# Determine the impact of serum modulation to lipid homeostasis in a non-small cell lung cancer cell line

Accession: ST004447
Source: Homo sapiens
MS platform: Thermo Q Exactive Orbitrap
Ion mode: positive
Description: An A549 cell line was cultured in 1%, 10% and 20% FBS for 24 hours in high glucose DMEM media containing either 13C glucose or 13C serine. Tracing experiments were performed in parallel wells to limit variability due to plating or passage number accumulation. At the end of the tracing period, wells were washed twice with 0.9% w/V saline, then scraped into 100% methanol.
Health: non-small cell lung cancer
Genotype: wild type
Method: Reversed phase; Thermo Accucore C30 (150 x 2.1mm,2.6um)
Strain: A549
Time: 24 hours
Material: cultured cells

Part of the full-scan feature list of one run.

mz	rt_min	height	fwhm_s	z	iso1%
837.677	18.62	3.7e5	17	1	49
592.568	18.62	3.4e5	6	-	-
835.670	18.62	3.3e5	14	1	73
772.525	18.62	3.0e5	6	-	-
833.663	18.62	2.6e5	11	-	-
873.667	18.62	2.1e5	4	-	-
715.604	18.62	1.7e5	3	-	-
776.558	18.63	9.2e5	7	-	-
862.630	18.63	8.2e5	13	-	-
740.520	18.63	8.1e5	9	1	42
743.622	18.63	7.4e5	9	1	66
865.640	18.63	6.4e5	10	1	64
709.583	18.63	6.0e5	10	1	37
580.528	18.63	3.3e5	8	-	-
396.295	18.63	2.7e5	987	-	-
717.609	18.63	2.5e5	11	-	-
589.558	18.63	1.8e5	6	-	-
725.560	18.64	8.7e5	7	-	-
606.543	18.64	8.0e5	6	1	40
864.637	18.64	2.9e5	15	-	-
689.197	18.64	2.9e5	14	-	-
878.684	18.64	2.9e5	10	-	-
875.674	18.64	2.4e5	10	1	80
722.627	18.64	1.7e5	6	-	-
372.100	18.64	1.6e5	7	-	-
463.130	18.64	1.5e5	3	-	-
841.690	18.64	1.4e5	4	-	-
843.637	18.65	4.4e5	14	-	-
748.527	18.65	2.8e5	9	-	-
833.584	18.65	2.1e5	7	-	-
343.294	18.65	1.6e5	5	-	-
688.527	18.66	1.0e6	7	1	38
753.583	18.66	8.6e5	7	-	-
752.580	18.66	8.5e5	7	-	-
891.655	18.66	6.3e5	9	1	75
749.644	18.66	4.9e5	13	-	-
807.649	18.66	4.1e5	8	-	-
746.634	18.66	3.6e5	15	-	-
691.536	18.66	2.7e5	6	-	-
703.214	18.66	2.2e5	81	-	-
